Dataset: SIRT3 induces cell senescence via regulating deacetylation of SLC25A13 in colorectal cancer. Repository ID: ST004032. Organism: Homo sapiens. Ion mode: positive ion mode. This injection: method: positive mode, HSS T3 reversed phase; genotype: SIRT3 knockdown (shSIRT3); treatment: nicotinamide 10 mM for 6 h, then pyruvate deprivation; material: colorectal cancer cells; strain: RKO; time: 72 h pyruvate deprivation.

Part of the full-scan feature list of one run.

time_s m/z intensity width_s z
741 105.0422 2.0e6 24 -
741 372.3451 1.1e6 3 -
741 302.2130 1.1e6 7 -
741 147.0851 6.9e5 18 -
741 510.3434 6.8e5 6 -
741 383.3285 4.9e5 7 -
742 334.3084 5.1e6 10 1
742 206.1892 1.7e6 4 -
742 138.1019 7.9e5 11 -
742 149.0977 4.9e5 27 -
742 176.1425 3.7e5 9 -
743 284.2931 7.7e5 6 -
743 209.1525 4.3e5 7 -
744 476.2723 6.7e5 6 -
744 281.2460 4.7e5 13 -
744 536.4252 4.7e5 4 -
745 84.0810 5.7e6 9 -
745 320.2541 2.4e6 5 1
745 299.2565 8.4e5 7 -
745 322.2704 4.7e5 11 -
745 421.2300 6.0e6 4 -
745 339.2872 2.7e6 8 1
745 258.2413 1.8e6 7 -
745 530.3201 1.6e6 14 1
745 343.3299 5.0e5 4 -
746 502.2879 1.2e6 9 1
746 328.3191 1.1e6 5 -
746 370.3295 1.0e6 9 1
748 105.0422 3.4e6 4 -
748 383.2017 2.0e6 4 -
748 372.3451 1.5e6 4 -
748 420.3119 7.2e5 6 -
749 391.2819 6.1e6 9 1
749 308.2929 5.9e5 7 -
749 313.2332 5.8e5 4 -
749 413.2639 5.5e5 6 -
749 478.4593 4.0e5 22 -
750 272.2569 2.1e6 4 -
750 121.0281 2.0e6 4 -
752 105.0422 3.5e6 5 -
753 728.5172 5.9e6 6 1
753 283.2615 4.0e6 7 1
753 384.3449 2.2e6 7 1
753 802.5308 1.4e6 6 1
753 700.4855 1.2e6 5 1
753 265.2510 1.2e6 6 -
753 280.2619 1.2e6 4 -
753 224.1269 9.2e5 12 -
753 816.5821 8.1e5 6 1
753 697.5216 7.7e5 6 -
753 324.2879 6.6e5 6 -
753 276.2671 5.7e5 59 -
753 406.3270 5.5e5 6 -
753 856.5773 5.4e5 6 -
753 84.0604 3.8e5 9 -
753 518.3190 5.1e6 5 1
753 778.5319 3.4e6 5 1
753 740.5518 3.0e6 5 1
753 766.5684 2.7e6 7 1
753 804.5475 2.1e6 6 1
753 725.5530 1.9e6 5 -
753 830.5624 1.6e6 5 1
753 86.9508 1.3e6 5 -
753 724.4845 1.2e6 5 1
753 750.4993 1.0e6 5 1
753 828.5456 9.4e5 5 1
753 799.5380 9.3e5 5 -
753 776.5168 9.1e5 5 1
753 698.4697 7.6e5 5 1
753 723.5367 6.9e5 5 -
753 86.9493 6.9e5 5 -
753 83.8363 6.8e5 5 -
753 738.5364 6.2e5 6 -
753 714.5369 6.1e5 5 1
753 87.0623 5.9e5 5 -
753 89.8414 5.4e5 5 -
753 814.5666 5.0e5 4 -
753 854.5622 4.6e5 6 -
753 788.5461 4.4e5 9 1
753 742.4735 4.3e5 5 -
753 796.5761 4.3e5 7 1
753 83.6123 4.1e5 4 -
754 340.2826 6.5e5 4 -
755 338.2096 1.1e6 4 -
755 134.0955 1.1e6 4 -
756 214.2154 1.2e6 4 -
756 296.2569 7.7e5 4 -
756 251.1992 6.1e5 4 -
757 352.2284 5.9e5 5 -
758 150.1270 4.9e6 42 -
758 174.1269 1.1e6 4 -
758 89.5068 9.4e5 5 -
759 299.2564 7.1e5 5 -
760 270.2776 5.2e6 6 1
760 311.3039 8.8e5 6 -
761 102.1277 2.7e6 21 -
761 425.2121 1.9e6 4 -
761 390.2957 5.6e5 4 -
761 147.0974 4.6e5 8 -
762 205.0161 5.2e6 6 -
